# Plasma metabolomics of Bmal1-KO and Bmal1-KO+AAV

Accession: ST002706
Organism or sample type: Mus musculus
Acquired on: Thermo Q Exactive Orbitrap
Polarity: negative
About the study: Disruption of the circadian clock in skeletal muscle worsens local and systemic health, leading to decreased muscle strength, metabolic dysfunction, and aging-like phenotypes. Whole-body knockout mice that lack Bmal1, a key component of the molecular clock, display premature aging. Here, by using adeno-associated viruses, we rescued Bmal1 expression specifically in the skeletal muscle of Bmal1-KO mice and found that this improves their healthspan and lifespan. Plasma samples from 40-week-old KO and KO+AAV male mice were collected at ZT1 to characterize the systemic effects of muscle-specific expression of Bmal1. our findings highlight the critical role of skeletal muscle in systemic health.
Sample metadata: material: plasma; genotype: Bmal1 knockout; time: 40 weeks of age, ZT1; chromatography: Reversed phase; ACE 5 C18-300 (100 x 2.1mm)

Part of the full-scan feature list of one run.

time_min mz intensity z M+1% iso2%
0.72 260.761 1.1e5 - - -
0.73 428.691 7.9e5 - - -
0.73 426.694 7.7e5 - - -
0.73 618.542 7.4e5 - - -
0.73 244.787 7.1e5 - - -
0.73 502.628 7.0e5 - - -
0.73 600.570 7.0e5 - - -
0.73 316.722 6.8e5 - - -
0.73 366.738 6.7e5 - - -
0.73 560.587 6.2e5 - - -
0.73 544.608 6.1e5 - - -
0.73 320.806 5.8e5 - - -
0.73 318.720 5.8e5 - - -
0.73 252.819 5.4e5 - - -
0.73 542.611 5.2e5 - - -
0.73 624.485 4.3e5 - - -
0.73 510.658 4.2e5 - - -
0.73 636.517 4.0e5 - - -
0.73 606.562 4.0e5 - - -
0.73 492.685 3.7e5 - - -
0.73 678.497 3.3e5 - - -
0.73 660.525 3.1e5 - - -
0.73 498.632 2.8e5 - - -
0.73 632.519 2.5e5 - - -
0.73 720.479 2.4e5 - - -
0.73 856.323 2.1e5 - - -
0.73 510.567 1.8e5 - - -
0.73 450.611 1.7e5 - - -
0.73 880.370 1.6e5 - - -
0.73 566.620 1.4e5 - - -
0.73 191.995 7.4e5 - - -
0.73 370.733 7.2e5 - - -
0.73 494.682 6.3e5 - - -
0.73 500.630 6.2e5 - - -
0.73 318.809 5.5e5 - - -
0.73 374.681 5.1e5 - - -
0.73 628.481 2.6e5 - - -
0.73 172.022 2.6e5 - - -
0.73 254.816 2.5e5 - - -
0.73 320.717 2.4e5 - - -
0.73 322.803 2.4e5 - - -
0.73 488.601 2.2e5 - - -
0.73 506.571 2.1e5 - - -
0.73 508.661 2.1e5 - - -
0.73 642.551 2.0e5 - - -
0.73 161.994 1.9e5 - - -
0.73 258.764 1.7e5 - - -
0.73 794.410 1.4e5 - - -
0.73 120.928 9.0e5 - - -
0.73 250.821 5.6e5 - - -
0.73 378.764 5.1e5 - - -
0.73 176.889 4.4e5 - - -
0.73 634.519 4.3e5 - - -
0.73 314.725 3.5e5 - - -
0.73 378.675 2.3e5 - - -
0.73 614.502 1.9e5 - - -
0.73 260.850 1.9e5 - - -
0.73 256.767 1.7e5 - - -
0.73 440.718 1.5e5 - - -
0.74 622.487 2.7e5 - - -
0.74 642.457 1.5e5 - - -
0.74 156.028 2.2e5 - - -
0.74 673.483 1.7e5 - - -
0.74 682.443 1.6e5 - - -
0.74 104.035 5.8e5 - - -
0.74 85.029 5.5e5 - - -
0.74 125.024 5.2e5 - - -
0.74 88.040 3.6e5 - - -
0.74 306.740 2.5e5 - - -
0.74 848.332 2.5e5 - - -
0.74 744.397 2.4e5 - - -
0.74 430.642 2.2e5 - - -
0.74 874.294 2.2e5 - - -
0.74 696.468 1.7e5 - - -
0.75 608.512 8.9e5 - - -
0.75 212.020 8.6e5 - - -
0.75 532.582 8.2e5 - - -
0.75 492.595 7.8e5 - - -
0.75 710.451 7.2e5 - - -
0.75 494.592 6.6e5 - - -
0.75 826.368 6.4e5 - - -
0.75 726.426 6.1e5 - - -
0.75 606.514 5.9e5 - - -
0.75 840.344 5.8e5 - - -
0.75 538.573 5.4e5 - - -
0.75 432.639 5.1e5 - - -
0.75 480.616 5.1e5 - - -
0.75 724.429 5.0e5 - - -
0.75 858.313 4.7e5 - - -
0.75 846.338 4.6e5 - - -
0.75 862.313 4.5e5 - - -
0.75 548.556 4.4e5 - - -
0.75 598.529 4.0e5 - - -
0.75 334.124 3.4e5 - - -
0.75 440.676 3.4e5 - - -
0.75 876.289 3.2e5 - - -
0.75 740.403 3.2e5 - - -
0.75 742.401 3.1e5 - - -
0.75 364.698 3.0e5 - - -
0.75 872.297 2.7e5 - - -
